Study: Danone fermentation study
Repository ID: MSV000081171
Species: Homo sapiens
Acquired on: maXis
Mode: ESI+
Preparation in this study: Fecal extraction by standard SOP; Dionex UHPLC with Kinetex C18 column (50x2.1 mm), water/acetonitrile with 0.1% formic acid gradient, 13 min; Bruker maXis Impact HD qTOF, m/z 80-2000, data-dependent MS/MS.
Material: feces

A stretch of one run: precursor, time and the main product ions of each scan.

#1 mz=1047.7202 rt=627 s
87.0448 | 62 / 115.0741 | 25 / 117.0888 | 28 / 175.1311 | 33 / 261.1692 | 29 / 679.4463 | 19 / 795.5430 | 20 / 796.5491 | 19 / 853.5842 | 17 / 960.6708 | 19 / 1018.7249 | 38 / 1019.2073 | 20 / 1024.2150 | 27 / 1028.7184 | 25 / 1040.8008 | 17 / 1044.1493 | 26 / 1044.2340 | 82 / 1044.3726 | 28 / 1044.7297 | 95 / 1045.2346 | 119 / 1045.7606 | 89 / 1047.7224 | 999

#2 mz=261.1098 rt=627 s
90.9760 | 126 / 217.8813 | 79 / 220.8684 | 50 / 256.8892 | 38 / 259.0997 | 50 / 261.1115 | 999

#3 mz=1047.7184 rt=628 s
87.0416 | 49 / 115.0708 | 19 / 117.0911 | 33 / 175.1322 | 35 / 447.2969 | 24 / 563.3668 | 29 / 679.4602 | 30 / 853.5886 | 27 / 854.5865 | 21 / 911.6299 | 21 / 995.2072 | 22 / 1023.6949 | 60 / 1024.1971 | 26 / 1026.7198 | 19 / 1044.2280 | 88 / 1044.7267 | 117 / 1045.2490 | 89 / 1045.7380 | 79 / 1045.8400 | 18 / 1045.9718 | 22 / 1046.0767 | 32 / 1047.7212 | 999

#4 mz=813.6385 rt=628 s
87.0434 | 33 / 89.0616 | 21 / 101.0699 | 37 / 257.1668 | 20 / 283.2640 | 43 / 284.2655 | 29 / 302.2081 | 23 / 332.0405 | 21 / 496.3405 | 47 / 529.2999 | 33 / 531.3261 | 32 / 546.3705 | 21 / 778.0514 | 31 / 809.5566 | 37 / 809.6625 | 33 / 809.7039 | 31 / 810.0204 | 21 / 810.5945 | 56 / 811.5339 | 43 / 811.6221 | 37 / 812.0659 | 47 / 813.6443 | 999

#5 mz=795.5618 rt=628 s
99.0803 | 210 / 115.0724 | 190 / 117.0904 | 208 / 175.1326 | 372 / 233.1751 | 270 / 273.1839 | 167 / 389.2514 | 227 / 409.2677 | 270 / 438.2905 | 190 / 447.2913 | 192 / 467.3098 | 235 / 467.8073 | 227 / 496.3325 | 419 / 496.8333 | 178 / 525.3488 | 233 / 559.5125 | 366 / 563.3885 | 173 / 612.9144 | 176 / 680.4558 | 161 / 737.4940 | 218 / 747.4987 | 287 / 793.4933 | 999

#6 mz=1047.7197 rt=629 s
81.0323 | 16 / 87.0449 | 27 / 233.1764 | 19 / 371.2371 | 19 / 417.2394 | 15 / 680.4642 | 15 / 737.5081 | 31 / 796.5530 | 27 / 853.5776 | 24 / 854.5703 | 17 / 911.6263 | 16 / 912.6284 | 17 / 995.1651 | 18 / 1019.7130 | 19 / 1023.7389 | 21 / 1024.1978 | 28 / 1024.7119 | 44 / 1044.2305 | 72 / 1044.7267 | 121 / 1045.2451 | 129 / 1045.7516 | 113 / 1047.7236 | 999

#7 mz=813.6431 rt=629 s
81.0317 | 26 / 101.0723 | 17 / 240.1047 | 18 / 244.0309 | 18 / 283.2625 | 54 / 284.2679 | 18 / 371.2779 | 20 / 375.2619 | 22 / 559.5314 | 28 / 621.4033 | 26 / 687.4541 | 23 / 727.4767 | 30 / 746.6019 | 26 / 809.7017 | 39 / 810.5566 | 37 / 810.6365 | 34 / 810.6951 | 32 / 811.4190 | 29 / 811.6134 | 36 / 811.6870 | 75 / 812.0689 | 54 / 813.6401 | 999

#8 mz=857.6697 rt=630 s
99.0775 | 31 / 283.2620 | 53 / 284.2675 | 36 / 302.2030 | 26 / 325.2194 | 28 / 389.2490 | 34 / 467.3154 | 46 / 737.5089 | 34 / 802.8899 | 98 / 803.2267 | 77 / 803.5565 | 55 / 803.8820 | 44 / 853.5972 | 49 / 853.7114 | 61 / 854.5379 | 35 / 854.6409 | 44 / 854.6912 | 37 / 854.8429 | 28 / 855.5847 | 50 / 855.6378 | 40 / 855.6782 | 30 / 857.6695 | 999

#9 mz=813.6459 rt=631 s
87.0421 | 21 / 153.1379 | 21 / 255.1563 | 25 / 283.2607 | 37 / 284.2670 | 33 / 356.2148 | 20 / 376.9837 | 19 / 470.3166 | 20 / 706.4779 | 20 / 706.8195 | 28 / 777.5363 | 23 / 809.5424 | 30 / 809.6969 | 35 / 810.0368 | 20 / 810.5518 | 28 / 810.6719 | 20 / 810.7113 | 28 / 810.9060 | 21 / 811.5727 | 54 / 811.6375 | 45 / 812.0568 | 60 / 813.6428 | 999

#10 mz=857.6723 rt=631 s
87.0443 | 32 / 438.2897 | 37 / 447.3045 | 34 / 467.3043 | 39 / 554.8800 | 44 / 563.3643 | 37 / 583.3871 | 69 / 584.3941 | 37 / 699.4703 | 43 / 795.5535 | 38 / 802.8729 | 82 / 803.2258 | 200 / 803.5597 | 135 / 804.2153 | 47 / 853.5256 | 70 / 853.5911 | 57 / 853.6921 | 35 / 854.5605 | 42 / 854.6147 | 40 / 854.7197 | 56 / 855.6954 | 40 / 857.6721 | 999

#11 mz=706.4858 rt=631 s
81.0310 | 24 / 99.0797 | 26 / 117.0904 | 32 / 157.1217 | 23 / 175.1299 | 19 / 244.1664 | 20 / 305.8718 | 27 / 325.2204 | 22 / 365.1353 | 102 / 366.1384 | 22 / 409.2648 | 24 / 447.2970 | 22 / 467.3133 | 23 / 496.3294 | 18 / 525.3511 | 18 / 621.4150 | 22 / 679.4618 | 20 / 703.8168 | 22 / 704.1531 | 29 / 704.5003 | 57 / 704.8333 | 57 / 706.4857 | 999

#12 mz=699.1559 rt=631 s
87.0450 | 705 / 99.0810 | 589 / 115.0763 | 421 / 117.0902 | 930 / 186.1246 | 371 / 233.1744 | 578 / 244.1650 | 393 / 267.1745 | 363 / 287.1891 | 358 / 302.2040 | 369 / 389.2498 | 528 / 409.2693 | 724 / 447.2905 | 597 / 467.3004 | 402 / 496.3295 | 440 / 563.3715 | 504 / 583.4060 | 393 / 621.4117 | 470 / 679.4553 | 374 / 696.1329 | 457 / 696.4702 | 999 / 697.1403 | 361

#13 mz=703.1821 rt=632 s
87.0436 | 336 / 99.0803 | 620 / 117.0913 | 648 / 157.1031 | 364 / 175.1324 | 647 / 186.1226 | 487 / 233.1732 | 379 / 247.8300 | 453 / 267.1783 | 539 / 305.8744 | 323 / 325.2205 | 863 / 365.1371 | 999 / 389.2558 | 611 / 409.2689 | 545 / 447.2925 | 380 / 467.3075 | 466 / 467.8137 | 361 / 496.3298 | 441 / 505.3339 | 423 / 563.3819 | 420 / 679.4561 | 621 / 699.4761 | 657

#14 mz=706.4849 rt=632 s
87.0436 | 19 / 99.0798 | 24 / 101.0956 | 18 / 117.0907 | 41 / 175.1329 | 22 / 186.1261 | 17 / 233.1752 | 20 / 244.1668 | 18 / 267.1765 | 26 / 305.8706 | 23 / 325.2201 | 31 / 365.1350 | 67 / 389.2528 | 27 / 447.2924 | 23 / 467.3129 | 25 / 505.3378 | 20 / 679.4580 | 27 / 703.8159 | 20 / 704.1521 | 21 / 704.4957 | 63 / 704.8335 | 69 / 706.4852 | 999

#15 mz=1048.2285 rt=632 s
87.0423 | 17 / 447.2900 | 18 / 505.3320 | 18 / 506.3297 | 12 / 563.3724 | 19 / 621.4224 | 26 / 679.4659 | 21 / 737.5010 | 14 / 795.5433 | 26 / 796.5475 | 11 / 853.5925 | 12 / 911.6145 | 14 / 912.6259 | 11 / 1024.2063 | 15 / 1044.2236 | 55 / 1044.7318 | 39 / 1045.2460 | 102 / 1045.7562 | 103 / 1046.1470 | 11 / 1046.2523 | 87 / 1046.7021 | 234 / 1048.2299 | 999

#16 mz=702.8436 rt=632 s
99.0802 | 974 / 117.0914 | 999 / 175.1334 | 717 / 186.1235 | 639 / 215.1432 | 508 / 233.1738 | 472 / 267.1772 | 645 / 331.2103 | 483 / 365.1369 | 724 / 389.2518 | 628 / 409.2728 | 613 / 438.2931 | 712 / 438.7888 | 468 / 447.2923 | 655 / 467.3107 | 462 / 496.3315 | 685 / 505.3327 | 653 / 525.3522 | 589 / 563.3787 | 736 / 621.4199 | 720 / 679.4575 | 697 / 698.8199 | 425

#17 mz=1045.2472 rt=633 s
87.0441 | 255 / 99.0794 | 181 / 117.0894 | 148 / 175.1306 | 107 / 505.3393 | 162 / 563.3648 | 114 / 621.4131 | 201 / 679.4641 | 133 / 737.5045 | 171 / 795.5383 | 193 / 796.5514 | 154 / 797.5577 | 95 / 853.5870 | 213 / 854.5935 | 113 / 911.6357 | 184 / 912.6318 | 85 / 969.6606 | 126 / 969.7063 | 90 / 1023.6938 | 97 / 1027.7217 | 96 / 1042.7625 | 86 / 1045.2490 | 999

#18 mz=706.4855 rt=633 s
99.0800 | 17 / 117.0910 | 37 / 157.1194 | 18 / 175.1324 | 25 / 186.1251 | 20 / 215.1443 | 18 / 267.1796 | 16 / 305.8719 | 16 / 325.2182 | 22 / 363.9164 | 17 / 365.1369 | 50 / 409.2662 | 18 / 438.2848 | 17 / 447.2945 | 16 / 496.3302 | 18 / 525.3511 | 18 / 621.4227 | 16 / 679.4602 | 18 / 699.1549 | 17 / 704.4986 | 67 / 704.8361 | 66 / 706.4860 | 999

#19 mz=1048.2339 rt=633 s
87.0463 | 17 / 99.0814 | 11 / 389.2527 | 12 / 505.3412 | 16 / 563.3817 | 14 / 621.4179 | 27 / 679.4584 | 24 / 737.4981 | 19 / 795.5331 | 27 / 853.5793 | 13 / 911.6231 | 15 / 969.6742 | 11 / 1023.6922 | 9 / 1024.2020 | 13 / 1027.7031 | 12 / 1044.2383 | 24 / 1044.7316 | 25 / 1045.2467 | 67 / 1045.7552 | 96 / 1046.2638 | 55 / 1046.7123 | 156 / 1048.2322 | 999

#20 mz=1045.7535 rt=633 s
87.0437 | 284 / 99.0800 | 245 / 117.0918 | 217 / 255.1554 | 265 / 505.3301 | 322 / 563.3808 | 270 / 621.4200 | 295 / 679.4568 | 316 / 680.4576 | 190 / 737.5068 | 450 / 738.5014 | 293 / 795.5539 | 320 / 796.5515 | 236 / 853.5738 | 316 / 854.5973 | 249 / 911.6302 | 286 / 912.6360 | 336 / 1023.6779 | 258 / 1024.2308 | 238 / 1042.7822 | 279 / 1044.2311 | 469 / 1045.7600 | 999

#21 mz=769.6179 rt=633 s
101.0711 | 18 / 191.1323 | 15 / 215.1403 | 19 / 283.2582 | 27 / 284.2686 | 43 / 365.1354 | 13 / 559.5197 | 18 / 668.4631 | 13 / 697.1711 | 15 / 700.5970 | 17 / 706.1284 | 15 / 706.5027 | 15 / 706.6036 | 15 / 706.8242 | 21 / 749.1851 | 15 / 756.5892 | 13 / 765.5870 | 23 / 766.5350 | 14 / 766.6115 | 18 / 767.5143 | 23 / 767.6060 | 37 / 769.6199 | 999

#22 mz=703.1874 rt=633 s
81.0325 | 594 / 87.0441 | 580 / 99.0806 | 703 / 101.0966 | 500 / 117.0898 | 567 / 175.1333 | 499 / 215.1446 | 679 / 267.1788 | 619 / 305.8715 | 909 / 365.1334 | 854 / 389.2469 | 807 / 409.2676 | 660 / 447.2939 | 742 / 467.3120 | 502 / 467.8072 | 558 / 496.3325 | 500 / 496.8349 | 572 / 505.3374 | 822 / 563.3796 | 621 / 621.4202 | 999 / 679.4647 | 934 / 699.4791 | 490

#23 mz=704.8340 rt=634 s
99.0796 | 320 / 117.0916 | 368 / 175.1313 | 240 / 186.1248 | 242 / 247.8301 | 260 / 267.1788 | 253 / 305.8731 | 311 / 306.2051 | 267 / 363.9118 | 266 / 365.1367 | 593 / 380.2465 | 243 / 389.2512 | 232 / 409.2683 | 249 / 438.2912 | 330 / 447.2951 | 399 / 467.3101 | 382 / 505.3351 | 291 / 525.3528 | 255 / 563.3783 | 307 / 621.4153 | 348 / 679.4612 | 365 / 704.8350 | 999

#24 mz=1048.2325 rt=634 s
99.0792 | 9 / 186.1196 | 14 / 389.2509 | 11 / 563.3811 | 25 / 621.4120 | 21 / 679.4576 | 14 / 737.4964 | 23 / 738.4985 | 16 / 795.5430 | 22 / 853.5870 | 14 / 854.5798 | 10 / 911.6204 | 15 / 912.6337 | 10 / 969.6685 | 16 / 1024.7090 | 11 / 1044.2383 | 13 / 1044.7336 | 21 / 1045.2595 | 101 / 1045.7561 | 120 / 1046.2544 | 67 / 1046.7119 | 130 / 1048.2343 | 999

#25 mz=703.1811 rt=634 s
99.0797 | 370 / 117.0910 | 999 / 157.1246 | 458 / 175.1326 | 498 / 186.1239 | 469 / 247.8293 | 379 / 267.1750 | 441 / 313.2000 | 368 / 365.1364 | 612 / 409.2676 | 461 / 438.2899 | 828 / 447.2930 | 691 / 467.3099 | 907 / 496.3293 | 710 / 496.8327 | 472 / 505.3356 | 535 / 525.3528 | 371 / 525.8535 | 417 / 554.3710 | 415 / 563.3776 | 720 / 621.4141 | 528 / 679.4602 | 755

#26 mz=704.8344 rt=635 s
99.0810 | 317 / 117.0908 | 457 / 157.1217 | 251 / 175.1326 | 280 / 186.1239 | 238 / 215.1435 | 225 / 233.1769 | 230 / 247.8282 | 300 / 267.1782 | 395 / 305.8724 | 377 / 306.2076 | 241 / 365.1382 | 412 / 389.2542 | 231 / 409.2688 | 293 / 438.2879 | 249 / 447.2941 | 324 / 496.3299 | 213 / 505.3338 | 213 / 563.3765 | 246 / 621.4165 | 270 / 679.4601 | 456 / 704.8338 | 999

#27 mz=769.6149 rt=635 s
102.0766 | 31 / 280.1563 | 15 / 283.2583 | 21 / 284.2679 | 21 / 337.1009 | 22 / 365.1393 | 16 / 401.2739 | 18 / 481.2747 | 16 / 482.2540 | 14 / 611.9234 | 22 / 706.4872 | 37 / 706.8235 | 19 / 765.5021 | 23 / 765.6126 | 29 / 766.5725 | 17 / 766.6112 | 26 / 766.8658 | 15 / 767.5179 | 38 / 767.5951 | 27 / 767.6520 | 26 / 767.8453 | 20 / 769.6205 | 999

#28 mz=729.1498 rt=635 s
335.2127 | 63 / 685.4401 | 655 / 686.4431 | 328 / 687.4402 | 126 / 688.4507 | 51 / 706.1534 | 888 / 706.4872 | 999 / 706.8197 | 688 / 707.1547 | 217 / 707.4965 | 105 / 725.1768 | 79 / 725.4310 | 50 / 725.4880 | 141 / 725.5860 | 832 / 725.8282 | 162 / 726.1299 | 54 / 726.1642 | 100 / 726.5942 | 511 / 726.8451 | 62 / 727.4701 | 422 / 727.5568 | 154 / 727.5969 | 250

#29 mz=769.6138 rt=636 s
101.0710 | 27 / 255.1607 | 23 / 283.2610 | 47 / 284.2613 | 20 / 285.2648 | 18 / 291.8599 | 14 / 387.2314 | 16 / 481.3362 | 33 / 706.1450 | 21 / 706.4808 | 22 / 715.8125 | 19 / 727.4863 | 15 / 729.9335 | 14 / 744.8502 | 31 / 749.8600 | 19 / 766.6725 | 18 / 767.4421 | 18 / 767.5049 | 24 / 767.6012 | 52 / 767.6617 | 15 / 768.0533 | 28 / 769.6169 | 999

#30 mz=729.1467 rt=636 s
101.0708 | 48 / 157.1241 | 54 / 337.1065 | 49 / 685.4351 | 572 / 686.4381 | 317 / 687.4447 | 75 / 706.1536 | 986 / 706.4866 | 999 / 706.7594 | 74 / 706.8246 | 624 / 707.1611 | 307 / 707.4969 | 113 / 707.8311 | 63 / 725.1658 | 169 / 725.4930 | 310 / 725.5876 | 780 / 725.8304 | 260 / 726.1661 | 237 / 726.5054 | 148 / 726.6006 | 723 / 727.4748 | 464 / 727.6016 | 297

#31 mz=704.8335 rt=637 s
99.0805 | 374 / 117.0911 | 449 / 157.1202 | 262 / 175.1325 | 274 / 186.1246 | 285 / 215.1459 | 269 / 233.1730 | 323 / 267.1778 | 338 / 305.8711 | 329 / 365.1362 | 464 / 380.2433 | 319 / 389.2519 | 288 / 409.2687 | 256 / 447.2935 | 328 / 467.3117 | 297 / 496.3301 | 318 / 505.3368 | 383 / 525.3495 | 298 / 563.3756 | 315 / 621.4163 | 357 / 679.4617 | 350 / 704.8340 | 999

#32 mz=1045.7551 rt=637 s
87.0417 | 213 / 99.0797 | 111 / 157.1194 | 121 / 255.1547 | 111 / 389.2451 | 116 / 429.2834 | 117 / 447.2939 | 108 / 505.3428 | 156 / 563.3745 | 276 / 621.4153 | 263 / 679.4575 | 313 / 737.5042 | 373 / 738.4962 | 113 / 795.5432 | 459 / 853.5911 | 236 / 854.5911 | 143 / 911.6248 | 148 / 912.6494 | 116 / 969.6686 | 243 / 970.6711 | 223 / 1028.7245 | 136 / 1045.7516 | 999

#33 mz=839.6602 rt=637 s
175.1328 | 24 / 280.2645 | 23 / 298.2739 | 25 / 309.2813 | 64 / 310.2799 | 80 / 337.1057 | 23 / 556.3734 | 22 / 682.6392 | 45 / 706.1604 | 25 / 706.4946 | 44 / 821.5645 | 23 / 835.5702 | 33 / 835.7028 | 41 / 836.5919 | 21 / 836.6315 | 23 / 836.7079 | 29 / 836.8188 | 24 / 837.0635 | 24 / 837.5755 | 24 / 837.6630 | 61 / 837.9435 | 21 / 839.6587 | 999

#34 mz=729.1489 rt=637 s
335.2218 | 42 / 337.1053 | 47 / 685.4351 | 631 / 686.4385 | 307 / 687.4409 | 80 / 706.1489 | 857 / 706.4865 | 999 / 706.7352 | 48 / 706.8204 | 390 / 707.1575 | 311 / 707.4960 | 166 / 725.1568 | 126 / 725.4277 | 43 / 725.4970 | 416 / 725.5909 | 844 / 725.8342 | 301 / 725.9965 | 72 / 726.1656 | 124 / 726.4941 | 140 / 726.5895 | 682 / 727.4736 | 408 / 727.5939 | 201

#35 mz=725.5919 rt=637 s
81.0331 | 27 / 117.0911 | 28 / 215.1495 | 27 / 287.1935 | 26 / 337.1076 | 28 / 685.4360 | 300 / 686.4377 | 152 / 687.4493 | 37 / 706.1531 | 549 / 706.4893 | 541 / 706.5870 | 45 / 706.8271 | 289 / 707.1572 | 109 / 722.4988 | 30 / 722.5844 | 39 / 722.6344 | 52 / 723.1564 | 52 / 723.4968 | 146 / 723.5753 | 59 / 723.8423 | 123 / 723.9941 | 51 / 725.5912 | 999

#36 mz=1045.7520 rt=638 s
87.0439 | 176 / 117.0920 | 98 / 175.1360 | 93 / 186.1228 | 96 / 371.2433 | 127 / 389.2465 | 99 / 447.2924 | 133 / 505.3338 | 114 / 563.3754 | 271 / 564.3763 | 90 / 621.4232 | 178 / 679.4578 | 312 / 680.4674 | 161 / 737.5047 | 251 / 738.5101 | 91 / 795.5463 | 176 / 796.5480 | 105 / 853.5786 | 209 / 911.6353 | 180 / 912.6326 | 113 / 1043.2614 | 111 / 1045.7556 | 999

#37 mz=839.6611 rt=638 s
87.0438 | 42 / 101.0694 | 20 / 309.2806 | 59 / 310.2850 | 33 / 641.9445 | 21 / 679.4619 | 24 / 706.1511 | 26 / 706.4890 | 47 / 706.8101 | 31 / 750.8601 | 21 / 758.5217 | 24 / 765.5044 | 20 / 835.5643 | 21 / 835.7045 | 28 / 836.0798 | 38 / 836.5707 | 37 / 836.6863 | 33 / 837.4924 | 41 / 837.5540 | 28 / 837.6356 | 39 / 837.7222 | 40 / 839.6590 | 999

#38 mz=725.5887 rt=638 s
87.0475 | 24 / 117.0897 | 22 / 233.1757 | 20 / 324.8765 | 22 / 611.4418 | 22 / 663.4619 | 22 / 685.4404 | 229 / 686.4382 | 131 / 687.4422 | 37 / 706.1493 | 267 / 706.4880 | 330 / 706.8238 | 205 / 707.1547 | 107 / 707.4824 | 28 / 722.4908 | 20 / 722.6099 | 40 / 723.1622 | 77 / 723.4973 | 71 / 723.5616 | 46 / 723.5959 | 40 / 723.8239 | 71 / 725.5898 | 999

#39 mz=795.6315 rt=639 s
81.0330 | 48 / 87.0425 | 106 / 99.0797 | 74 / 117.0915 | 85 / 175.1334 | 92 / 215.1408 | 54 / 247.8284 | 80 / 409.2692 | 55 / 438.2906 | 129 / 438.7872 | 51 / 447.2953 | 99 / 467.3094 | 62 / 496.3376 | 92 / 525.3514 | 64 / 554.8724 | 68 / 563.3752 | 58 / 583.3929 | 93 / 621.4155 | 48 / 737.5042 | 117 / 791.5319 | 69 / 793.4932 | 311 / 795.6310 | 999

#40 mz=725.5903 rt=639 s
87.0447 | 45 / 117.0931 | 23 / 197.1147 | 24 / 445.2741 | 24 / 495.8206 | 23 / 685.4377 | 245 / 686.4371 | 118 / 687.4375 | 33 / 706.1501 | 279 / 706.4244 | 23 / 706.4830 | 312 / 706.8094 | 107 / 707.1577 | 72 / 707.4770 | 28 / 719.4940 | 23 / 722.4994 | 31 / 723.1632 | 56 / 723.5003 | 65 / 723.7126 | 25 / 723.8365 | 70 / 723.9937 | 35 / 725.5865 | 999

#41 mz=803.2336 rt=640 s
99.0788 | 113 / 117.0915 | 174 / 175.1316 | 169 / 389.2568 | 114 / 409.2675 | 113 / 438.2836 | 159 / 447.2912 | 143 / 496.3302 | 175 / 505.3320 | 204 / 525.3525 | 165 / 554.3699 | 207 / 563.3687 | 114 / 583.3896 | 179 / 612.4176 | 122 / 679.4611 | 140 / 737.4992 | 310 / 795.5623 | 199 / 795.8832 | 155 / 799.9109 | 112 / 800.6154 | 120 / 801.2335 | 691 / 801.5689 | 999

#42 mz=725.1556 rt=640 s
81.0304 | 75 / 87.0431 | 174 / 99.0798 | 135 / 115.0749 | 108 / 117.0900 | 69 / 175.1319 | 79 / 283.2677 | 72 / 284.2704 | 93 / 305.1975 | 54 / 685.4377 | 474 / 686.4412 | 125 / 687.4285 | 118 / 706.1484 | 510 / 706.4838 | 421 / 706.8222 | 351 / 707.1561 | 146 / 707.4877 | 103 / 722.5131 | 81 / 723.1706 | 204 / 723.5075 | 240 / 723.5726 | 62 / 725.1514 | 999

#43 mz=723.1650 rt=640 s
87.0440 | 267 / 115.0741 | 152 / 117.0928 | 187 / 175.1344 | 154 / 185.1148 | 129 / 197.1150 | 140 / 283.2611 | 958 / 284.2620 | 197 / 447.2875 | 135 / 503.3190 | 183 / 685.4357 | 999 / 686.4368 | 263 / 706.1504 | 316 / 706.4867 | 386 / 719.4947 | 189 / 719.5989 | 343 / 720.6263 | 279 / 720.9413 | 160 / 721.4826 | 189 / 721.5704 | 164 / 721.6510 | 135 / 723.1643 | 423

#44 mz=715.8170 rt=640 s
99.0806 | 100 / 115.0746 | 110 / 142.1152 | 78 / 186.1196 | 89 / 257.1592 | 112 / 283.2619 | 208 / 286.1850 | 103 / 350.7288 | 78 / 389.2559 | 78 / 466.2940 | 114 / 466.8197 | 80 / 505.3450 | 110 / 563.3750 | 105 / 583.8861 | 114 / 700.4850 | 85 / 712.1530 | 141 / 712.4761 | 241 / 713.4642 | 163 / 713.5076 | 166 / 713.5596 | 127 / 713.8184 | 119 / 715.8162 | 999

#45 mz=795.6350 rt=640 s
117.0904 | 60 / 233.1791 | 45 / 248.1684 | 39 / 267.1779 | 33 / 293.2036 | 34 / 305.8704 | 95 / 380.2418 | 36 / 409.7662 | 34 / 447.2893 | 57 / 467.3083 | 67 / 525.3492 | 42 / 554.3665 | 49 / 554.8664 | 33 / 574.3937 | 34 / 583.3946 | 49 / 621.4128 | 37 / 706.4908 | 40 / 728.4949 | 34 / 737.4973 | 44 / 791.6818 | 36 / 793.4950 | 149 / 795.6323 | 999

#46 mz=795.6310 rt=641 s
101.0953 | 34 / 117.0916 | 56 / 175.1326 | 54 / 267.1794 | 33 / 305.8715 | 37 / 309.2799 | 40 / 310.2849 | 45 / 325.2212 | 34 / 344.9016 | 37 / 380.2426 | 37 / 409.2714 | 51 / 438.7904 | 37 / 447.2946 | 40 / 467.3079 | 51 / 496.3345 | 74 / 554.3724 | 47 / 563.3802 | 34 / 583.4001 | 56 / 737.5001 | 35 / 793.4905 | 202 / 793.6160 | 37 / 795.6299 | 999

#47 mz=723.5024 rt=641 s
87.0444 | 397 / 117.0907 | 241 / 200.1229 | 144 / 203.1264 | 130 / 233.1729 | 142 / 247.8237 | 138 / 283.2633 | 926 / 284.2665 | 243 / 363.9205 | 130 / 371.2452 | 156 / 466.3073 | 130 / 563.3881 | 122 / 685.4385 | 999 / 686.4402 | 237 / 706.1480 | 257 / 706.4789 | 247 / 709.8113 | 120 / 720.6213 | 265 / 721.4985 | 194 / 721.6467 | 259 / 721.8759 | 150 / 723.5026 | 411

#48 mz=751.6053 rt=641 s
310.2779 | 22 / 337.0992 | 33 / 390.2422 | 25 / 471.3091 | 22 / 706.1678 | 56 / 706.4799 | 46 / 706.8227 | 65 / 707.1485 | 39 / 725.1619 | 23 / 725.4990 | 92 / 725.8498 | 39 / 726.1550 | 26 / 747.4766 | 45 / 747.5848 | 38 / 748.1739 | 64 / 748.4898 | 84 / 748.6103 | 30 / 748.8541 | 35 / 749.5054 | 105 / 749.5993 | 103 / 749.8430 | 125 / 751.6052 | 999

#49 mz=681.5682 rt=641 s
101.0951 | 22 / 228.8617 | 21 / 337.1045 | 333 / 338.1055 | 77 / 339.1045 | 26 / 365.0798 | 35 / 365.1371 | 999 / 366.1375 | 227 / 367.1466 | 41 / 495.2668 | 28 / 496.8138 | 22 / 663.4586 | 73 / 664.4599 | 21 / 678.4062 | 52 / 678.4753 | 21 / 679.4487 | 40 / 679.5610 | 47 / 681.5658 | 392

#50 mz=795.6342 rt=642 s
81.0309 | 44 / 87.0437 | 34 / 115.0746 | 26 / 117.0903 | 51 / 215.1477 | 36 / 267.1788 | 51 / 302.2095 | 33 / 305.8702 | 44 / 306.2040 | 30 / 310.2810 | 25 / 438.2878 | 27 / 447.2910 | 54 / 525.3478 | 56 / 554.3757 | 27 / 583.3939 | 33 / 679.4632 | 52 / 706.1538 | 49 / 737.4999 | 37 / 791.5299 | 33 / 792.6796 | 33 / 793.4932 | 182 / 795.6334 | 999

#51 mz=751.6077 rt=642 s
309.2760 | 41 / 310.2820 | 41 / 563.3785 | 33 / 648.4386 | 28 / 706.1483 | 73 / 706.8244 | 42 / 707.1478 | 44 / 725.1342 | 44 / 725.4990 | 90 / 725.8359 | 32 / 747.6023 | 37 / 747.6500 | 25 / 748.5002 | 99 / 748.6369 | 51 / 748.6691 | 35 / 748.7707 | 34 / 749.0151 | 35 / 749.1683 | 44 / 749.5092 | 153 / 749.6016 | 123 / 749.8370 | 165 / 751.6071 | 999

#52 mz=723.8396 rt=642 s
87.0433 | 464 / 117.0925 | 167 / 175.1301 | 176 / 200.1193 | 158 / 233.1733 | 277 / 283.2655 | 589 / 287.1832 | 154 / 619.3962 | 158 / 685.4322 | 999 / 686.4366 | 321 / 687.4474 | 170 / 706.1539 | 606 / 706.4913 | 281 / 706.8225 | 328 / 707.1716 | 154 / 719.6238 | 143 / 720.4752 | 232 / 720.6391 | 167 / 721.5085 | 406 / 721.6295 | 330 / 723.8450 | 720

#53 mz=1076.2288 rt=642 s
87.0432 | 89 / 200.1293 | 41 / 203.1286 | 65 / 204.1353 | 34 / 287.1815 | 26 / 341.2052 | 30 / 706.8163 | 30 / 1023.7054 | 29 / 1047.5847 | 30 / 1047.6727 | 41 / 1047.7404 | 93 / 1048.2466 | 67 / 1048.7263 | 39 / 1052.7267 | 44 / 1053.2162 | 38 / 1071.7822 | 28 / 1072.2715 | 33 / 1073.2483 | 126 / 1073.7430 | 188 / 1074.2605 | 89 / 1074.3103 | 59 / 1076.2302 | 999

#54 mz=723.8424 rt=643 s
81.0312 | 197 / 87.0432 | 309 / 117.0892 | 125 / 175.1341 | 123 / 200.1196 | 127 / 203.1316 | 165 / 233.1745 | 126 / 258.1615 | 130 / 283.2640 | 617 / 319.2155 | 123 / 561.3726 | 122 / 685.4387 | 999 / 686.4442 | 180 / 706.1566 | 486 / 706.4886 | 412 / 720.5132 | 184 / 720.6396 | 379 / 721.5057 | 272 / 721.5629 | 126 / 721.6229 | 175 / 722.1813 | 189 / 723.8380 | 697

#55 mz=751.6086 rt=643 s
87.0450 | 23 / 291.2175 | 21 / 309.2788 | 30 / 331.2307 | 30 / 706.1439 | 30 / 706.5023 | 39 / 707.1458 | 32 / 710.3325 | 23 / 725.1425 | 22 / 725.4922 | 71 / 725.8295 | 66 / 747.4906 | 41 / 747.5896 | 21 / 748.5975 | 20 / 748.6326 | 20 / 749.0154 | 20 / 749.4487 | 29 / 749.4987 | 81 / 749.5751 | 45 / 749.6461 | 27 / 749.8429 | 143 / 751.6088 | 999

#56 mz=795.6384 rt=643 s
99.0808 | 46 / 117.0900 | 60 / 306.2112 | 33 / 309.2808 | 27 / 371.2429 | 29 / 380.2517 | 32 / 389.2541 | 56 / 409.2690 | 41 / 447.2921 | 44 / 467.3032 | 44 / 495.8214 | 28 / 496.3376 | 63 / 525.3474 | 38 / 554.3789 | 38 / 554.8738 | 29 / 583.3901 | 40 / 679.4538 | 34 / 737.4977 | 41 / 791.6935 | 28 / 792.5352 | 35 / 793.4901 | 223 / 795.6356 | 999

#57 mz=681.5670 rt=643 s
283.2656 | 27 / 337.0510 | 34 / 337.1043 | 596 / 338.1084 | 67 / 365.1362 | 999 / 366.1375 | 198 / 367.1462 | 34 / 495.2639 | 21 / 496.3369 | 21 / 551.3275 | 31 / 607.3842 | 28 / 630.7897 | 21 / 663.4462 | 31 / 678.3492 | 29 / 678.4182 | 55 / 679.4109 | 29 / 679.4612 | 68 / 679.5472 | 28 / 681.5649 | 632

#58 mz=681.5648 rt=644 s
337.1034 | 378 / 338.1097 | 94 / 365.1365 | 999 / 366.1386 | 213 / 367.1405 | 34 / 663.4533 | 56 / 678.4116 | 58 / 679.4478 | 36 / 679.5356 | 30 / 679.5605 | 38 / 679.7330 | 22 / 681.5652 | 772

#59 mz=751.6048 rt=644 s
99.0822 | 36 / 101.0714 | 33 / 117.0885 | 25 / 706.4854 | 62 / 707.1431 | 26 / 725.1731 | 26 / 725.5099 | 86 / 725.8293 | 61 / 726.5136 | 43 / 726.8342 | 37 / 747.4934 | 29 / 748.1951 | 53 / 748.5277 | 60 / 748.6072 | 27 / 748.6619 | 27 / 748.8603 | 40 / 749.0175 | 26 / 749.5106 | 83 / 749.5744 | 51 / 749.6526 | 24 / 749.8420 | 91 / 751.6098 | 999

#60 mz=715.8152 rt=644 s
81.0301 | 90 / 87.0465 | 208 / 99.0789 | 168 / 101.0698 | 99 / 157.1027 | 113 / 157.1202 | 124 / 283.1743 | 90 / 283.2643 | 529 / 403.2597 | 105 / 417.2716 | 86 / 434.8127 | 88 / 438.2816 | 99 / 441.9798 | 92 / 467.3054 | 151 / 496.8370 | 128 / 544.3444 | 84 / 684.9594 | 97 / 712.1411 | 124 / 712.4970 | 126 / 713.8371 | 162 / 713.9655 | 97 / 715.8173 | 999

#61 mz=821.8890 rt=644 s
87.0454 | 58 / 99.0796 | 162 / 270.1553 | 59 / 313.1981 | 62 / 337.1020 | 80 / 565.4294 | 56 / 617.4232 | 62 / 685.4399 | 86 / 751.5809 | 57 / 802.8935 | 179 / 803.2261 | 232 / 803.5489 | 143 / 803.8829 | 97 / 806.8794 | 72 / 818.6116 | 69 / 818.6290 | 64 / 819.2435 | 63 / 819.5891 | 207 / 819.6459 | 202 / 819.9040 | 259 / 820.2376 | 403 / 821.8867 | 999

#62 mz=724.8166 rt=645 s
81.0317 | 74 / 87.0429 | 160 / 117.0904 | 53 / 175.1305 | 64 / 215.1421 | 54 / 233.1771 | 51 / 283.2651 | 73 / 363.9176 | 65 / 505.3232 | 76 / 525.3542 | 78 / 679.4603 | 52 / 685.4351 | 358 / 686.4379 | 72 / 706.1478 | 188 / 706.4813 | 182 / 706.8168 | 63 / 721.4837 | 65 / 721.5685 | 70 / 721.6409 | 60 / 722.5091 | 62 / 723.1647 | 198 / 724.8183 | 999

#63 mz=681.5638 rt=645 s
337.1045 | 529 / 338.1067 | 63 / 365.1342 | 999 / 366.1392 | 166 / 367.1469 | 24 / 607.3953 | 21 / 663.4526 | 29 / 678.4100 | 66 / 679.4060 | 20 / 679.4653 | 34 / 681.5646 | 865
